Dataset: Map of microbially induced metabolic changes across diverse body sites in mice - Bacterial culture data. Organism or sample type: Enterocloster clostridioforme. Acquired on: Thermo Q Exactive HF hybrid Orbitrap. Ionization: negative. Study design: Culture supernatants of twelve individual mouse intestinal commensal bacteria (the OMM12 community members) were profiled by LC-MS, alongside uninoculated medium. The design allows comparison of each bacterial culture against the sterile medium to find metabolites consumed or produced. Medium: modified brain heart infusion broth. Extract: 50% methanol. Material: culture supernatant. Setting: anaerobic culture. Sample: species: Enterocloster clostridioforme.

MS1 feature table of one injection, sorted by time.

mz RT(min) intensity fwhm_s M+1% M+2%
174.864 8.21 2.8e4 8 - -
92.928 8.21 2.6e4 6 - -
166.832 8.21 2.5e4 5 - -
336.857 8.21 2.5e4 5 - -
248.959 8.21 2.4e4 8 - -
92.920 8.21 2.3e4 7 - -
189.931 8.21 2.3e4 35 - -
326.902 8.21 2.2e4 6 - -
168.875 8.21 2.1e4 5 - -
359.192 8.21 1.9e4 4 - -
317.019 8.21 1.6e4 8 - -
248.886 8.21 1.5e4 8 - -
124.885 8.21 1.5e4 5 - -
326.828 8.21 1.4e4 5 - -
145.941 8.21 1.4e4 26 - -
191.928 8.21 1.3e4 11 - -
362.874 8.21 1.3e4 8 - -
390.868 8.21 1.2e4 5 - -
273.108 8.21 1.2e4 3 - -
372.137 8.21 1.1e4 4 - -
394.889 8.21 1.0e4 5 - -
203.103 8.23 4.4e4 5 - -
302.134 8.23 4.0e4 4 - -
704.305 8.23 3.6e4 5 36 -
379.170 8.23 3.1e4 5 18 -
494.221 8.23 2.1e4 3 - -
389.202 8.23 1.9e4 4 - -
337.150 8.23 1.5e4 3 - -
217.118 8.23 1.4e4 4 - -
306.111 8.23 1.2e4 3 - -
412.218 8.24 5.3e4 6 17 14
594.250 8.24 3.8e4 3 27 -
435.186 8.24 2.4e4 6 18 -
642.321 8.24 1.6e4 4 - -
687.417 8.24 1.3e4 4 - -
419.213 8.24 1.2e4 5 - -
148.061 8.24 1.1e4 3 - -
388.171 8.25 4.3e4 3 - -
498.255 8.25 1.9e4 3 - -
502.773 8.25 1.2e4 4 - -
415.218 8.25 1.2e4 3 - -
318.165 8.26 8.1e4 3 - -
116.920 8.26 6.4e4 5 - -
112.963 8.26 1.8e4 23 - -
740.321 8.26 1.5e4 4 - -
372.187 8.26 1.4e4 4 - -
178.071 8.26 1.1e4 9 - -
323.027 8.28 7.4e4 4 7 -
328.111 8.28 6.3e4 3 - -
331.161 8.28 4.9e4 4 18 -
477.281 8.28 4.4e4 4 24 -
171.077 8.28 3.2e4 3 - -
230.113 8.28 2.6e4 4 - -
270.119 8.28 1.7e4 2 - -
167.996 8.28 1.7e4 4 - -
224.076 8.28 1.5e4 5 - -
420.197 8.28 1.5e4 4 - -
358.171 8.28 1.1e4 3 - -
456.244 8.28 1.1e4 5 - -
484.239 8.29 4.2e4 6 24 -
511.265 8.29 4.2e4 3 27 -
569.291 8.29 4.1e4 3 - -
510.215 8.29 1.6e4 4 - -
663.299 8.29 1.4e4 7 - -
255.134 8.29 1.1e4 81 - -
430.228 8.29 9.5e3 10 - -
189.087 8.30 6.3e4 5 - -
380.228 8.30 4.8e4 7 - -
146.923 8.30 4.7e4 6 - -
188.932 8.30 2.4e4 4 - -
573.265 8.30 1.9e4 4 - -
286.139 8.30 9.3e3 4 - -
301.150 8.31 8.7e4 4 - -
332.145 8.31 5.4e4 6 14 -
406.181 8.31 3.5e4 4 - -
318.129 8.31 2.9e4 5 - -
594.250 8.31 2.8e4 3 - -
302.134 8.31 2.7e4 4 - -
374.155 8.31 2.1e4 5 - -
296.064 8.31 1.9e4 15 - -
359.192 8.31 1.9e4 4 - -
232.931 8.31 1.8e4 4 - -
399.270 8.31 1.8e4 3 - -
417.197 8.31 1.8e4 4 - -
470.223 8.31 1.4e4 4 - -
327.166 8.31 1.3e4 4 - -
296.100 8.31 1.2e4 3 - -
514.249 8.33 5.9e4 4 25 -
236.014 8.33 5.4e4 3 - -
373.171 8.33 5.3e4 3 - -
560.255 8.33 4.8e4 3 21 -
147.042 8.33 4.5e4 3 - -
165.018 8.33 4.2e4 3 - -
171.910 8.33 3.1e4 3 - -
371.192 8.33 3.1e4 3 - -
405.197 8.33 3.0e4 4 - -
309.108 8.33 2.9e4 3 - -
337.061 8.33 2.2e4 3 - -
445.192 8.33 2.0e4 3 - -
230.006 8.33 1.9e4 3 - -
431.150 8.33 1.8e4 3 - -
245.113 8.33 1.7e4 4 - -
573.286 8.33 1.7e4 3 - -
645.307 8.33 1.6e4 4 - -
340.197 8.33 1.6e4 6 - -
361.171 8.33 1.6e4 4 - -
580.257 8.33 1.5e4 3 - -
259.129 8.33 1.4e4 3 - -
231.097 8.33 1.4e4 3 - -
474.218 8.33 1.3e4 3 - -
129.019 8.33 1.2e4 4 - -
251.988 8.33 1.1e4 3 - -
177.022 8.33 1.1e4 4 - -
335.144 8.33 1.0e4 4 - -
433.191 8.33 1.0e4 10 - -
500.234 8.33 9.7e3 4 - -
263.069 8.33 9.6e3 2 - -
450.207 8.33 9.3e3 4 - -
463.148 8.34 5.9e4 2 - -
716.344 8.34 4.3e4 3 - -
188.103 8.34 3.3e4 3 - -
229.082 8.34 3.2e4 3 - -
173.092 8.34 2.9e4 4 - -
502.213 8.34 2.8e4 2 - -
501.229 8.34 2.6e4 3 - -
489.200 8.34 2.5e4 3 - -
365.155 8.34 1.5e4 4 - -
458.224 8.34 1.4e4 4 - -
405.249 8.34 1.2e4 4 - -
398.185 8.34 9.9e3 3 - -
381.232 8.34 9.5e3 7 - -
527.281 8.34 9.3e3 4 - -
287.135 8.35 3.9e4 3 - -
431.176 8.35 3.2e4 3 - -
336.130 8.35 1.8e4 4 - -
413.163 8.35 1.8e4 7 - -
272.124 8.35 1.4e4 4 - -
444.208 8.35 1.1e4 4 - -
416.213 8.35 9.4e3 9 - -
371.264 8.36 8.4e4 5 16 -
546.732 8.36 6.5e4 2 46 -
428.213 8.36 5.6e4 4 - -
604.244 8.36 5.5e4 3 - -
457.192 8.36 1.1e4 5 - -
513.265 8.36 1.0e4 6 - -
174.087 8.38 8.0e4 3 - -
613.263 8.38 5.0e4 3 26 -
131.082 8.38 3.9e4 3 - -
628.307 8.38 3.4e4 5 32 -
252.145 8.38 2.9e4 3 - -
268.085 8.38 2.8e4 3 - -
573.250 8.38 2.6e4 3 - -
355.172 8.38 2.5e4 2 - -
291.022 8.38 1.1e4 7 - -
385.255 8.39 3.6e4 3 16 -
547.224 8.39 1.7e4 4 - -
243.058 8.39 1.6e4 3 - -
463.265 8.39 1.5e4 4 - -
142.928 8.40 5.6e4 5 - -
160.841 8.40 5.6e4 8 - -
162.838 8.40 5.5e4 8 - -
566.748 8.40 4.1e4 3 46 -
157.011 8.40 3.3e4 6 - -
290.134 8.40 2.8e4 3 - -
126.880 8.40 2.5e4 8 - -
188.103 8.40 2.3e4 3 - -
288.119 8.40 1.7e4 5 - -
164.835 8.40 1.7e4 8 - -
128.877 8.40 1.6e4 8 - -
586.281 8.41 6.8e4 3 22 -
660.308 8.41 4.8e4 3 32 -
129.936 8.41 4.5e4 12 - -
346.054 8.41 4.0e4 4 - -
146.921 8.41 3.4e4 16 - -
327.166 8.41 3.0e4 3 - -
318.129 8.41 2.4e4 5 - -
146.927 8.41 1.1e4 16 - -
519.239 8.41 1.0e4 5 - -
205.082 8.43 5.5e4 3 - -
461.187 8.43 4.1e4 3 - -
100.926 8.43 3.9e4 8 - -
559.268 8.43 3.5e4 3 - -
276.119 8.43 3.0e4 6 14 -
511.322 8.43 2.6e4 2 - -
157.967 8.43 1.7e4 15 - -
389.221 8.43 1.7e4 3 - -
429.197 8.43 1.4e4 4 - -
145.926 8.43 1.3e4 14 - -
529.260 8.43 1.1e4 4 - -
332.145 8.44 8.3e4 3 - -
171.006 8.44 2.7e4 4 - -
115.897 8.44 1.4e4 8 - -
465.208 8.44 1.3e4 3 - -
421.244 8.44 1.2e4 4 - -
274.103 8.44 1.0e4 11 - -
403.181 8.45 8.1e4 4 18 -
203.066 8.45 7.6e4 5 8 -
676.303 8.45 2.7e4 2 - -
216.098 8.45 2.3e4 5 - -
301.129 8.45 2.1e4 3 - -
358.171 8.45 1.6e4 5 - -
419.176 8.45 1.5e4 4 - -
296.085 8.45 1.3e4 3 - -
260.087 8.46 7.3e4 2 - -
464.122 8.46 7.2e4 3 - -
246.108 8.46 5.9e4 3 - -
432.184 8.46 5.5e4 2 - -
365.194 8.46 4.4e4 2 - -
722.297 8.46 3.9e4 3 - -
435.234 8.46 3.4e4 3 - -
488.197 8.46 2.1e4 5 - -
306.129 8.46 1.6e4 4 - -
304.113 8.46 1.6e4 6 - -
175.957 8.46 1.4e4 14 - -
100.952 8.46 1.3e4 22 - -
428.286 8.46 9.2e3 8 - -
487.213 8.48 8.3e4 3 - -
320.171 8.48 3.8e4 3 - -
346.124 8.48 3.8e4 3 - -
433.192 8.48 3.5e4 3 - -
385.171 8.48 3.4e4 4 - -
170.870 8.48 2.7e4 4 - -
373.171 8.48 2.5e4 4 - -
161.056 8.48 1.6e4 3 - -
454.301 8.48 1.5e4 4 - -
414.270 8.48 1.5e4 4 - -
172.867 8.48 1.3e4 8 - -
421.218 8.48 1.2e4 6 - -
547.224 8.49 7.3e4 2 - -
414.197 8.49 6.5e4 4 - -
275.087 8.49 5.6e4 2 - -
460.203 8.49 3.9e4 3 - -
544.223 8.49 2.4e4 3 - -
526.249 8.49 2.0e4 4 - -
594.250 8.49 2.0e4 11 - -
367.070 8.49 1.9e4 3 - -
355.233 8.49 1.6e4 5 - -
465.244 8.49 1.3e4 3 - -
297.084 8.49 1.0e4 3 - -
313.150 8.49 9.9e3 4 - -
219.061 8.50 7.1e4 2 - -
704.326 8.50 6.7e4 5 - -
324.166 8.50 6.6e4 6 14 -
368.192 8.50 6.2e4 3 - -
352.197 8.50 4.3e4 2 - -
357.224 8.50 2.5e4 4 - -
191.066 8.50 2.2e4 3 - -
357.176 8.50 2.2e4 4 - -
273.119 8.50 2.1e4 3 - -
587.266 8.50 1.9e4 3 - -
262.103 8.50 1.6e4 4 - -
543.239 8.50 1.5e4 3 - -
691.231 8.50 1.5e4 3 - -
343.161 8.50 1.2e4 8 - -
486.291 8.50 1.0e4 6 - -
302.099 8.51 8.0e4 2 - -
259.103 8.51 4.5e4 2 - -
202.082 8.51 2.7e4 2 - -
343.208 8.51 2.5e4 5 13 -
341.145 8.51 2.4e4 3 - -
201.123 8.51 1.8e4 7 - -
188.949 8.51 1.7e4 21 - -
88.040 8.53 8.4e4 6 - -
329.218 8.53 6.4e4 4 14 -
232.093 8.53 6.2e4 3 - -
358.106 8.53 5.1e4 3 - -
343.233 8.53 4.5e4 4 - -
487.286 8.53 3.3e4 2 - -
433.155 8.53 2.5e4 3 - -
119.924 8.53 1.6e4 16 - -
200.017 8.53 1.5e4 4 - -
329.145 8.53 1.2e4 5 - -
115.003 8.53 1.2e4 4 - -
100.915 8.53 1.1e4 13 - -
294.157 8.53 1.1e4 4 - -
257.124 8.54 6.1e4 5 - -
559.234 8.54 4.5e4 3 23 -
396.187 8.54 3.1e4 4 - -
453.208 8.54 2.1e4 2 - -
387.234 8.54 2.0e4 3 - -
429.197 8.54 1.8e4 4 - -
135.894 8.54 1.6e4 7 - -
336.166 8.54 1.5e4 4 - -
218.077 8.54 1.2e4 4 - -
136.891 8.55 4.5e4 8 - -
171.910 8.55 2.9e4 6 - -
290.098 8.55 2.8e4 3 - -
78.959 8.55 2.8e4 3 - -
543.687 8.55 2.4e4 3 37 -
238.993 8.55 1.6e4 3 - -
310.150 8.57 4.6e4 2 - -
222.048 8.57 4.4e4 3 - -
308.160 8.57 3.6e4 2 - -
415.229 8.57 2.6e4 4 - -
191.986 8.57 2.4e4 2 - -
209.997 8.57 2.0e4 3 - -
309.004 8.57 1.9e4 2 - -
549.276 8.57 1.6e4 4 - -
431.179 8.57 1.5e4 7 - -
331.124 8.57 1.5e4 2 - -
329.193 8.57 1.4e4 4 - -
472.275 8.57 1.2e4 7 - -
430.229 8.57 1.0e4 8 - -
441.208 8.57 9.4e3 4 - -
359.228 8.58 8.6e4 4 16 -
272.171 8.58 8.1e4 2 - -
276.137 8.58 5.5e4 4 - -
253.986 8.58 4.5e4 3 - -
423.161 8.58 4.2e4 3 41 -
420.233 8.58 3.3e4 4 22 -
333.140 8.58 2.9e4 3 - -
688.349 8.58 2.8e4 3 - -
93.045 8.58 2.7e4 5 - -
155.058 8.58 2.6e4 3 - -
515.263 8.58 1.8e4 3 34 -
215.066 8.58 1.7e4 6 - -
698.308 8.58 1.6e4 5 22 -
110.072 8.58 1.4e4 3 - -
711.402 8.59 8.0e4 3 35 -
203.928 8.59 4.7e4 10 12 -
257.064 8.59 4.3e4 2 - -
114.949 8.59 4.3e4 5 - -
200.933 8.59 2.3e4 10 - -
261.071 8.59 2.3e4 4 - -
451.229 8.59 2.1e4 4 26 -
400.229 8.59 2.0e4 4 - -
159.938 8.59 2.0e4 7 - -
289.114 8.59 1.8e4 3 - -
381.187 8.59 1.5e4 6 - -
174.933 8.59 1.4e4 10 - -
606.279 8.59 1.2e4 4 37 -
644.305 8.60 7.2e4 3 - -
374.130 8.60 6.7e4 2 - -
344.090 8.60 5.5e4 3 - -
373.219 8.60 2.5e4 4 - -
502.249 8.60 2.0e4 2 - -
531.258 8.60 1.2e4 3 - -
414.245 8.60 1.0e4 3 - -
509.163 8.60 9.2e3 3 - -
372.223 8.61 5.2e4 4 19 -
416.249 8.61 2.5e4 4 - -
335.156 8.61 2.3e4 4 - -
341.218 8.61 1.3e4 4 - -
425.213 8.61 1.2e4 3 - -
412.255 8.61 1.1e4 4 - -
161.045 8.62 7.2e4 6 5 -
386.239 8.62 7.0e4 3 22 -
406.217 8.62 6.2e4 4 16 -
359.192 8.62 4.2e4 2 - -
306.093 8.62 4.0e4 4 - -
207.050 8.62 3.5e4 6 - -
228.020 8.62 3.2e4 2 - -
90.027 8.62 3.0e4 126 - -
270.156 8.62 2.4e4 3 - -
340.161 8.62 2.2e4 4 - -
147.066 8.62 2.1e4 6 - -
500.281 8.62 1.9e4 3 - -
444.171 8.62 1.8e4 3 - -
133.050 8.62 1.7e4 6 - -
473.271 8.62 1.5e4 4 - -
274.176 8.62 1.3e4 2 - -
429.244 8.62 1.2e4 3 - -
458.260 8.62 1.2e4 3 - -
373.207 8.64 7.0e4 3 13 -
145.931 8.64 5.5e4 22 - -
317.145 8.64 4.8e4 3 - -
462.182 8.64 4.6e4 2 - -
296.135 8.64 4.1e4 2 - -
224.067 8.64 3.4e4 3 - -
404.140 8.64 2.7e4 3 - -
84.009 8.64 2.5e4 5 - -
402.234 8.64 2.1e4 4 - -
217.118 8.64 2.1e4 3 - -
389.130 8.64 1.7e4 3 - -
704.235 8.64 1.5e4 2 - -
359.203 8.64 1.3e4 3 - -
401.213 8.64 1.2e4 7 - -
244.140 8.65 9.1e4 3 - -
322.043 8.65 6.4e4 4 - -
532.235 8.65 3.3e4 3 - -
326.145 8.65 1.9e4 3 - -
358.208 8.65 1.4e4 6 - -
444.244 8.65 1.3e4 9 - -
173.962 8.65 1.1e4 11 - -
313.187 8.65 1.0e4 4 - -
241.093 8.66 6.1e4 2 - -
230.125 8.66 5.9e4 2 - -
211.083 8.66 4.6e4 2 - -
274.151 8.66 3.1e4 3 - -
172.946 8.66 2.6e4 7 - -
318.129 8.66 2.3e4 3 - -
446.260 8.66 2.2e4 3 - -
443.629 8.66 1.6e4 5 40 -
287.171 8.66 1.5e4 5 - -
169.952 8.66 1.2e4 6 - -
202.957 8.66 1.1e4 8 - -
201.051 8.66 1.0e4 3 - -
161.092 8.66 1.0e4 3 - -
515.281 8.66 1.0e4 5 - -
362.049 8.67 6.5e4 5 10 -
